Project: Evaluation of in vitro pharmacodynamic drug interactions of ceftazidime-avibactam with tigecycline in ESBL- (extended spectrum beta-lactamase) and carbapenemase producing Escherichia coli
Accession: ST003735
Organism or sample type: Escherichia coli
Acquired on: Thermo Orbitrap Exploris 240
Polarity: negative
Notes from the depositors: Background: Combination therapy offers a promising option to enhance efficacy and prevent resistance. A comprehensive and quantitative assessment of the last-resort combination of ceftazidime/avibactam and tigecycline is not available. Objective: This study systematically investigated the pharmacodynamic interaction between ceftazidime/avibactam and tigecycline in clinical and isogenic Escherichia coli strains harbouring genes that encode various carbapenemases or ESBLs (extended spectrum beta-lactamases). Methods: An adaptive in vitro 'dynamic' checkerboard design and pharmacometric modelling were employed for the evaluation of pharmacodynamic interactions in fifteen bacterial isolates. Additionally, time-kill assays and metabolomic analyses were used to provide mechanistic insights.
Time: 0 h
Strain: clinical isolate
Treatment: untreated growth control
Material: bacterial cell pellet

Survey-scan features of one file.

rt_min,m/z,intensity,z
13.57,386.0168,1.9e5,1
13.59,61.0182,1.9e6,-
13.60,278.0007,1.6e5,-
13.61,141.0171,2.1e6,-
13.61,61.0182,2.0e6,-
13.62,156.9911,3.9e5,-
13.62,235.9538,1.9e5,-
13.64,258.0386,3.2e5,1
13.65,83.0252,3.6e5,-
13.68,119.0171,2.2e5,-
13.68,517.2266,9.1e4,1
13.69,146.9661,3.7e5,-
13.70,61.0182,1.9e6,-
13.70,194.9060,1.6e6,-
13.71,133.0144,1.1e6,-
13.72,141.0171,2.0e6,-
13.72,61.0181,1.9e6,-
13.72,184.9859,7.5e5,1
13.72,313.9312,2.4e5,-
13.72,232.9249,1.1e5,-
13.72,60.0175,8.3e4,-
13.72,288.9092,7.9e4,-
13.74,89.0245,3.4e5,-
13.77,141.0170,2.0e6,-
13.78,250.9818,2.0e5,-
13.78,286.9121,1.5e5,-
13.79,61.0182,1.9e6,-
13.79,156.9910,3.7e5,-
13.81,73.0296,4.9e5,-
13.81,210.9318,1.5e5,-
13.81,60.0183,9.0e4,1
13.83,89.0245,3.3e5,-
13.84,208.9348,3.8e5,-
13.85,429.0883,6.4e5,1
13.85,808.6227,2.6e5,3
13.86,155.0020,6.2e5,-
13.86,179.0384,1.6e5,-
13.86,421.0760,1.2e5,1
13.87,340.1131,2.2e5,1
13.87,356.0872,1.1e5,1
13.89,194.9060,1.7e6,-
13.92,274.1411,4.0e5,1
13.94,433.1322,1.0e5,-
13.94,91.0303,8.6e4,-
13.95,236.9882,2.7e5,-
13.96,427.1242,4.2e5,1
13.96,390.1658,3.3e5,-
13.96,489.0934,1.7e5,-
13.96,361.1263,8.1e4,1
13.97,61.0182,2.2e6,-
13.97,411.1504,8.4e5,1
13.97,779.3426,2.6e5,1
13.97,149.0094,2.4e5,-
13.97,134.0178,1.1e5,-
13.97,97.2931,8.6e4,-
13.99,263.4755,3.1e5,2
13.99,445.0881,3.0e5,1
13.99,801.3246,1.4e5,1
14.00,61.0182,2.1e6,-
14.00,505.9888,2.1e6,1
14.00,191.0200,9.2e5,1
14.00,73.0296,5.0e5,-
14.00,83.0252,4.5e5,-
14.00,205.0356,3.7e5,1
14.00,65.0146,1.8e5,-
14.00,78.9591,1.1e5,-
14.00,487.1355,9.3e4,-
14.00,458.5637,8.5e4,2
14.01,426.0229,3.4e5,1
14.01,587.9792,1.1e5,1
14.01,235.9739,1.0e5,-
14.01,507.0669,9.4e4,1
14.02,527.9707,1.5e5,1
14.02,106.0412,1.1e5,-
14.02,386.1216,8.4e4,-
14.03,89.0245,3.8e5,-
14.03,449.1062,1.0e5,1
14.05,134.8948,5.4e5,-
14.05,115.0039,1.2e5,-
14.06,194.9061,2.3e6,-
14.06,61.0182,2.0e6,-
14.08,141.0171,2.0e6,-
14.10,61.0182,2.0e6,-
14.10,208.9349,4.7e5,-
14.10,89.0245,3.1e5,-
14.11,116.9287,4.2e5,-
14.11,272.8835,3.7e5,-
14.12,402.0117,3.3e5,1
14.13,61.0182,1.9e6,-
14.14,275.0888,2.8e5,1
14.14,210.9319,1.7e5,-
14.15,156.9911,3.9e5,-
14.16,141.0171,2.0e6,-
14.16,89.0245,3.3e5,-
14.16,286.9122,1.6e5,-
14.16,288.9092,8.5e4,-
14.17,313.9313,2.5e5,-
14.18,184.9859,7.4e5,-
14.20,134.8951,4.1e5,-
14.20,604.0702,1.3e5,1
